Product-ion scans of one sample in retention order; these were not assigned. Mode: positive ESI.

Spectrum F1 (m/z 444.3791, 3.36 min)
59.0624 / 4189; 121.0652 / 667; 175.9109 / 268; 185.1178 / 1649; 217.9677 / 596; 233.1849 / 1851; 260.9544 / 326; 279.9984 / 676; 310.2101 / 1186; 315.1681 / 1792; 315.1944 / 359; 323.2294 / 4297; 324.2277 / 10000; 384.2580 / 1583; 427.3047 / 3757; 427.3579 / 1670; 444.3808 / 5962

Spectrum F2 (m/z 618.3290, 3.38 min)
88.1136 / 771; 454.1831 / 85; 500.1509 / 257; 558.1661 / 386; 559.1650 / 1050; 601.3123 / 130; 601.3528 / 130; 616.2018 / 132; 618.3372 / 10000

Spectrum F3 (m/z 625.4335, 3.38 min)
503.8316 / 259; 521.2061 / 2546; 521.2360 / 790; 527.3764 / 795; 563.2311 / 2190; 565.1843 / 823; 565.2424 / 4387; 567.2461 / 1099; 625.4327 / 10000

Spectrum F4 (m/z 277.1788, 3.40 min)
71.9525 / 286; 98.9751 / 7441; 156.9332 / 1115; 156.9760 / 726; 157.0170 / 10000; 157.0502 / 811; 158.0063 / 457; 158.9939 / 510; 159.0369 / 833; 159.1139 / 204; 175.9822 / 215; 177.0896 / 287; 178.1326 / 216; 194.1060 / 657; 199.0333 / 304; 216.9625 / 1489; 216.9846 / 437; 217.0115 / 278; 217.0346 / 1410; 217.0689 / 1013; 217.1106 / 536; 221.1218 / 1002; 232.9361 / 329; 235.1028 / 248; 235.1684 / 1675; 259.1177 / 260; 260.1070 / 261

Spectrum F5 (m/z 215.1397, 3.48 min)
69.9670 / 1013; 71.9419 / 536; 89.0327 / 298; 89.0385 / 447; 98.9712 / 314; 112.9230 / 671; 113.9505 / 10000; 113.9874 / 787; 123.0746 / 234; 123.0981 / 468; 131.0815 / 586; 131.9601 / 1591; 141.9587 / 251; 154.9350 / 1508; 154.9756 / 7632; 173.1263 / 832; 173.1375 / 347; 174.0000 / 625; 174.0136 / 626; 179.0785 / 282; 215.1363 / 2395

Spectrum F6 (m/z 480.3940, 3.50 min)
88.1117 / 9521; 89.1157 / 2676; 420.1931 / 1489; 445.3522 / 552; 463.3725 / 563; 463.3923 / 938; 480.3990 / 10000

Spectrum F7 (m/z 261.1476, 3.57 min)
54.9886 / 342; 71.9602 / 817; 96.9628 / 237; 98.9752 / 10000; 99.0124 / 240; 99.9799 / 2286; 99.9912 / 602; 100.0170 / 361; 139.0058 / 568; 140.0020 / 1472; 141.0051 / 1978; 141.0376 / 1477; 158.9948 / 2074; 159.0316 / 1569; 159.9993 / 1472; 160.0325 / 1827; 160.0450 / 457; 200.0609 / 511; 200.9753 / 853; 201.0283 / 512; 201.0553 / 1422; 201.0953 / 911; 243.1121 / 563

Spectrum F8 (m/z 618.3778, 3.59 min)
88.1124 / 2318; 444.0569 / 292; 500.1429 / 155; 500.1682 / 387; 506.1876 / 493; 558.1431 / 164; 558.1656 / 245; 559.1656 / 3138; 618.3757 / 10000

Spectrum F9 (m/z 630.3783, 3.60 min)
88.1155 / 125; 100.1133 / 1047; 119.0849 / 707; 133.0661 / 138; 235.1505 / 97; 263.1340 / 135; 397.1909 / 424; 411.1725 / 323; 510.1959 / 360; 518.9942 / 121; 531.2740 / 4678; 630.3780 / 10000

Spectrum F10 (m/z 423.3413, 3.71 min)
154.9319 / 464; 159.1121 / 195; 163.1440 / 131; 166.0894 / 199; 195.1151 / 72; 198.9517 / 290; 213.0922 / 300; 214.9927 / 2092; 215.0262 / 264; 233.0040 / 79; 257.0337 / 618; 258.9747 / 83; 258.9882 / 290; 259.0247 / 497; 301.0306 / 491; 302.9914 / 313; 324.3308 / 278; 328.0423 / 93; 339.1644 / 379; 340.1906 / 95; 363.0049 / 196; 363.0344 / 392; 363.0788 / 294; 365.3293 / 983; 423.3420 / 10000

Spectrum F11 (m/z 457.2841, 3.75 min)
88.1142 / 463; 173.0391 / 368; 232.9499 / 502; 285.1627 / 1945; 289.1024 / 336; 323.2183 / 7422; 323.2516 / 355; 337.2445 / 8218; 345.1558 / 2078; 397.2508 / 1705; 397.2947 / 10000; 401.2216 / 3887; 401.2566 / 593; 457.2826 / 9321

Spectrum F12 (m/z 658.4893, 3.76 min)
133.0626 / 286; 177.0902 / 2886; 177.1140 / 92; 459.2682 / 709; 658.4891 / 10000

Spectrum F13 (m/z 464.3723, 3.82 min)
73.0490 / 736; 74.0984 / 6113; 88.1122 / 988; 147.0647 / 493; 149.0559 / 292; 223.0699 / 572; 231.0870 / 291; 256.0244 / 306; 277.1831 / 319; 324.9891 / 259; 326.9947 / 260; 327.2793 / 346; 341.0182 / 1237; 341.0394 / 265; 342.0155 / 797; 343.0168 / 2393; 363.2376 / 820; 423.3123 / 394; 423.3292 / 886; 429.0938 / 2428; 431.0879 / 1887; 431.1106 / 497; 447.1158 / 3894; 447.1557 / 405; 447.1930 / 405; 447.2859 / 455; 447.3834 / 303; 464.3705 / 10000

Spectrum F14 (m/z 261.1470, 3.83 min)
54.9962 / 237; 96.9594 / 942; 98.9749 / 10000; 99.9817 / 2712; 139.0050 / 1693; 140.0013 / 3901; 141.0088 / 821; 141.0396 / 4326; 141.0753 / 758; 158.9917 / 2012; 159.0259 / 403; 159.0368 / 1476; 160.0317 / 2153; 160.0378 / 875; 200.9643 / 754; 201.0918 / 679; 219.0702 / 709; 244.2148 / 997

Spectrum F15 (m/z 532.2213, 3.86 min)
100.1096 / 541; 119.0888 / 1179; 133.0863 / 312; 210.9936 / 393; 233.1869 / 206; 260.9531 / 436; 298.9615 / 1868; 361.0923 / 2054; 365.9348 / 258; 403.2318 / 1085; 417.1575 / 10000; 430.8955 / 561; 472.0302 / 1174; 476.3346 / 884; 515.3445 / 2529; 515.3781 / 1074

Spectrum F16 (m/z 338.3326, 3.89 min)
69.0659 / 461; 84.0822 / 746; 101.0622 / 706; 111.1186 / 468; 115.0738 / 357; 127.0870 / 292; 159.1052 / 280; 195.0840 / 671; 211.1468 / 323; 212.1015 / 323; 212.1376 / 377; 237.1340 / 285; 238.1305 / 685; 254.1498 / 707; 254.1868 / 472; 255.1389 / 1270; 279.2091 / 494; 296.1956 / 1624; 303.2949 / 322; 320.2917 / 728; 321.1230 / 265; 321.1412 / 398; 321.1741 / 331; 321.1917 / 597; 321.2408 / 1326; 321.2670 / 265; 321.3078 / 5469; 338.3348 / 10000

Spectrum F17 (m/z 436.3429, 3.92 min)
71.0864 / 261; 113.1356 / 441; 149.0230 / 7275; 167.0331 / 1007; 213.9290 / 202; 261.1396 / 179; 261.1542 / 482; 271.9742 / 383; 271.9966 / 511; 279.1562 / 1274; 376.0326 / 172; 391.2826 / 5874; 419.2328 / 181; 419.3053 / 238; 419.3629 / 226; 436.3402 / 10000

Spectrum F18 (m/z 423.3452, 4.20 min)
84.0836 / 266; 88.1136 / 1226; 149.0235 / 1329; 150.0287 / 533; 154.9325 / 1625; 156.9491 / 1090; 165.0896 / 932; 214.9893 / 10000; 215.0239 / 1703; 257.0069 / 698; 257.0321 / 1862; 258.9755 / 2801; 301.0023 / 2014; 301.0182 / 1762; 302.9617 / 505; 302.9746 / 1515; 303.0013 / 253; 319.0396 / 1037; 324.3263 / 5879; 340.1827 / 803; 363.0132 / 4147; 363.0370 / 553; 365.3143 / 277; 405.3625 / 585; 406.3080 / 877; 406.3549 / 585; 406.3748 / 2194

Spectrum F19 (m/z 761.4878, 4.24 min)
179.1065 / 302; 184.0742 / 165; 203.1434 / 276; 219.1738 / 7280; 688.3967 / 179; 744.4543 / 889; 744.4868 / 254; 744.5190 / 156; 761.4843 / 10000

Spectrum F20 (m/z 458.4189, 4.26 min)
59.0632 / 334; 88.1144 / 7964; 155.0302 / 946; 173.0420 / 428; 286.1719 / 1407; 397.3013 / 865; 397.9232 / 866; 398.2985 / 10000; 458.4187 / 7012

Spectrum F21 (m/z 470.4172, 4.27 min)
55.0541 / 154; 59.0513 / 398; 83.0866 / 921; 88.1117 / 292; 100.1132 / 5625; 117.0904 / 336; 175.1370 / 411; 203.1293 / 443; 351.2558 / 6265; 351.2795 / 340; 352.2563 / 389; 369.2187 / 797; 410.2898 / 2625; 452.3326 / 881; 453.2997 / 221; 453.3337 / 3420; 453.3809 / 883; 453.4079 / 441; 470.4207 / 10000

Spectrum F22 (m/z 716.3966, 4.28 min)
111.0454 / 182; 119.0838 / 787; 119.0902 / 646; 177.1062 / 344; 345.1258 / 240; 369.0085 / 248; 431.2265 / 738; 497.2019 / 1057; 536.1770 / 299; 539.2766 / 525; 563.2939 / 715; 565.3052 / 4556; 573.4141 / 413; 616.1944 / 214; 617.1749 / 4707; 631.2491 / 433; 654.1232 / 220; 656.1158 / 662; 656.1462 / 221; 656.3017 / 441; 657.4249 / 331; 699.3679 / 8486; 699.5200 / 797; 716.4047 / 10000

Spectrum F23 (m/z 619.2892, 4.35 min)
117.0111 / 195; 305.0903 / 80; 361.1548 / 128; 407.1048 / 53; 417.2268 / 151; 507.1789 / 137; 515.0131 / 79; 533.2234 / 201; 559.1095 / 51; 560.1702 / 160; 563.2349 / 372; 589.2805 / 1193; 617.3165 / 92; 617.3394 / 70; 619.2947 / 10000

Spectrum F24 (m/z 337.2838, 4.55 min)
84.0836 / 2207; 151.1162 / 493; 152.0525 / 1979; 174.9370 / 530; 191.1792 / 1109; 216.9447 / 10000; 224.1423 / 600; 277.0633 / 1335

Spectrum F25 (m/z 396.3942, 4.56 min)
59.0630 / 10000; 69.0716 / 397; 81.0773 / 215; 121.1071 / 394; 321.3090 / 428; 321.3202 / 214; 338.3426 / 7002; 338.3706 / 807; 378.3336 / 348; 396.3976 / 7334

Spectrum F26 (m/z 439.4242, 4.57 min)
60.0472 / 463; 83.0887 / 198; 100.1132 / 1560; 101.1088 / 211; 102.0924 / 7954; 102.1283 / 4758; 214.9556 / 478; 303.3021 / 756; 338.3431 / 6006; 374.2980 / 2206; 376.2887 / 4995; 439.4209 / 10000

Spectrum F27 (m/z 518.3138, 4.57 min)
180.9796 / 2561; 359.1906 / 375; 360.3271 / 9854; 458.2932 / 2751; 518.3117 / 10000

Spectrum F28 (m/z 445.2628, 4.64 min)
164.9863 / 2991; 165.0815 / 616; 179.0010 / 4443; 247.0600 / 2905; 247.0842 / 1005; 341.0132 / 443; 427.2292 / 1155; 427.2550 / 10000

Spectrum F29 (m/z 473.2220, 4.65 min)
147.0205 / 1086; 147.1162 / 341; 165.0312 / 424; 210.9907 / 271; 229.0007 / 410; 305.0320 / 448; 361.0937 / 1267; 417.1585 / 10000; 473.2217 / 4507

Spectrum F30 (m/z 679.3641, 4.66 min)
59.0639 / 946; 59.0708 / 180; 229.0823 / 71; 559.1068 / 443; 619.1741 / 1573; 619.2003 / 2073; 619.2658 / 117; 619.3080 / 117; 679.3653 / 10000

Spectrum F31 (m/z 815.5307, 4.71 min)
194.1118 / 139; 203.1489 / 480; 219.1744 / 4370; 334.1779 / 1370; 362.1598 / 380; 362.1780 / 285; 552.3303 / 323; 552.3447 / 1232; 556.5761 / 147; 580.3337 / 331; 643.2865 / 792; 691.7377 / 98; 703.3663 / 132; 719.2685 / 100; 755.2536 / 549; 770.4806 / 450; 770.5213 / 866; 798.4882 / 953; 798.5257 / 212; 812.9161 / 178; 815.5262 / 10000

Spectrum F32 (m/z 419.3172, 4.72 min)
57.0720 / 935; 71.0866 / 1435; 85.1021 / 1612; 85.9268 / 138; 92.0580 / 190; 121.0262 / 211; 127.1492 / 1815; 147.1158 / 796; 149.0228 / 5861; 161.1291 / 441; 167.0336 / 545; 224.0576 / 223; 225.0633 / 149; 228.9929 / 263; 231.0075 / 377; 241.0597 / 154; 273.2118 / 797; 275.1689 / 2370; 279.1508 / 332; 280.1133 / 332; 281.1201 / 606; 293.1761 / 1081; 306.0439 / 347; 335.1855 / 363; 337.1678 / 273; 337.1910 / 1634; 363.1032 / 567; 419.3191 / 10000

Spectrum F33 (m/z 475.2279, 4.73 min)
147.0210 / 898; 148.0250 / 336; 305.0348 / 266; 307.1065 / 363; 335.1778 / 253; 362.1017 / 342; 363.0980 / 1208; 417.1437 / 581; 417.1707 / 274; 418.1652 / 2754; 419.1642 / 10000; 475.2260 / 5825

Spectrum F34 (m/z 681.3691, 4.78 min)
215.1424 / 309; 223.0517 / 652; 271.2055 / 748; 279.1145 / 863; 335.1769 / 1340; 397.0599 / 273; 453.1227 / 1349; 509.1845 / 4370; 565.2468 / 4456; 621.3089 / 10000; 681.3712 / 526

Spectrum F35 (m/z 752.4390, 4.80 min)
86.0992 / 272; 132.1123 / 301; 132.1385 / 8174; 184.0721 / 464; 622.3127 / 200; 752.4413 / 10000

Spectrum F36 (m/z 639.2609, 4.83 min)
223.0518 / 443; 224.0552 / 237; 271.2061 / 266; 272.2090 / 336; 279.1147 / 421; 280.1183 / 342; 335.1774 / 426; 336.1810 / 555; 453.1229 / 510; 454.1265 / 814; 509.1855 / 1270; 510.1886 / 2952; 565.2480 / 543; 566.2513 / 2920; 621.3097 / 345; 622.3131 / 10000

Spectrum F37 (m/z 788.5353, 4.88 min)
313.2391 / 544; 335.2595 / 2786; 337.2745 / 10000; 339.2911 / 3889; 401.2145 / 225; 513.3408 / 480; 599.4912 / 244; 643.2946 / 274; 735.5067 / 327; 753.5091 / 981; 771.5189 / 3845

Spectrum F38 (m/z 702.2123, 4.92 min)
73.0489 / 149; 149.0446 / 127; 184.0723 / 997; 207.0313 / 350; 221.0904 / 188; 223.0638 / 1130; 266.9991 / 1193; 281.0513 / 1487; 297.0833 / 1034; 315.0947 / 285; 324.9858 / 133; 341.0194 / 2440; 355.0700 / 5479; 371.1009 / 4631; 429.0891 / 3604; 445.1208 / 3623; 463.1273 / 131; 519.1324 / 178; 644.2929 / 916; 651.1324 / 366; 667.1810 / 1146; 685.1813 / 182; 702.2130 / 10000

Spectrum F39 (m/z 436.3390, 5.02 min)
57.0753 / 229; 71.0883 / 292; 88.1129 / 183; 127.1429 / 609; 149.0225 / 6885; 167.0311 / 1285; 213.9349 / 285; 271.9777 / 1105; 275.1640 / 645; 279.1619 / 650; 279.1798 / 722; 353.1949 / 853; 391.2846 / 6113; 418.1647 / 530; 419.1580 / 531; 419.1758 / 1062; 419.3113 / 974; 419.3285 / 1881; 419.4385 / 531; 436.3385 / 10000

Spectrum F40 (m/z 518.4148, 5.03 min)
83.0887 / 1525; 100.1113 / 6694; 128.1092 / 1421; 219.1751 / 1115; 419.3099 / 514; 518.4217 / 10000

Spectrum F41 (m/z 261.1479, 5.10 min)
98.9750 / 10000; 98.9899 / 2223; 99.9785 / 861; 99.9895 / 893; 140.0035 / 1586; 140.9671 / 531; 141.0048 / 2652; 141.0421 / 1024; 158.9929 / 2534; 159.0100 / 2254; 159.0469 / 1127; 159.9970 / 2260; 160.0378 / 6216; 201.0223 / 634; 201.0641 / 2851

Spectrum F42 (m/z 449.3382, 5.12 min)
59.0626 / 5933; 265.1354 / 218; 350.3293 / 251; 449.3353 / 10000

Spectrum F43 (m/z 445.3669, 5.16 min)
121.1009 / 303; 165.0622 / 707; 262.9716 / 1339; 341.0124 / 2034; 445.3608 / 10000

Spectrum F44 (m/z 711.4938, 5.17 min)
59.0629 / 752; 59.0748 / 142; 88.1150 / 381; 651.2249 / 188; 711.5004 / 10000

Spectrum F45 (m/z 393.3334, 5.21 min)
57.0728 / 232; 71.0868 / 360; 72.0891 / 157; 113.1346 / 166; 121.0283 / 228; 122.0322 / 154; 149.0231 / 7627; 150.0261 / 7446; 151.0281 / 4585; 167.0328 / 1011; 168.0372 / 935; 169.0392 / 698; 271.9442 / 171; 280.1618 / 641; 281.1667 / 768; 393.3338 / 10000

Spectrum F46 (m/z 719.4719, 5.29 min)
184.0732 / 557; 203.1442 / 361; 219.1742 / 10000; 496.2886 / 914; 646.3995 / 461; 702.4403 / 4958; 702.4702 / 2336; 719.4686 / 3416

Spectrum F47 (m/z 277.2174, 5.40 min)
57.0716 / 406; 57.0779 / 243; 98.9770 / 5420; 123.0397 / 596; 125.0976 / 481; 155.1055 / 267; 156.9316 / 807; 157.0177 / 4883; 158.9944 / 203; 159.1311 / 406; 179.1049 / 862; 216.9930 / 1423; 217.0372 / 1412; 217.0761 / 633; 218.1338 / 317; 221.1161 / 639; 235.1714 / 10000; 277.2207 / 2925

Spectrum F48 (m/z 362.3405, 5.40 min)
57.0742 / 346; 201.1414 / 390; 241.9861 / 143; 327.2571 / 1138; 362.3408 / 10000

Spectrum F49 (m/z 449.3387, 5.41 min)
59.0632 / 6626; 150.0216 / 307; 257.0276 / 643; 350.3498 / 844; 449.3321 / 10000

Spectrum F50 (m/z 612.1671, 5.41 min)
207.0366 / 1600; 223.0627 / 2449; 265.0186 / 562; 266.9900 / 282; 267.0063 / 707; 281.0492 / 10000; 297.0820 / 5205; 297.1181 / 255; 299.0623 / 1199; 355.0685 / 9688; 371.0927 / 569; 373.0766 / 1503; 595.1426 / 3452; 612.1660 / 8159

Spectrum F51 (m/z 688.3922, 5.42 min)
163.1033 / 4600; 163.1191 / 1150; 184.0745 / 3666; 219.1774 / 10000; 573.4828 / 9709; 573.5178 / 4313

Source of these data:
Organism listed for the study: Homo sapiens
Study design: Obese subfertile women underwent a very low energy diet with liquid meal replacement or standard dietary counseling and education. Plasma was profiled before and after the intervention to assess metabolic effects of weight reduction.
Data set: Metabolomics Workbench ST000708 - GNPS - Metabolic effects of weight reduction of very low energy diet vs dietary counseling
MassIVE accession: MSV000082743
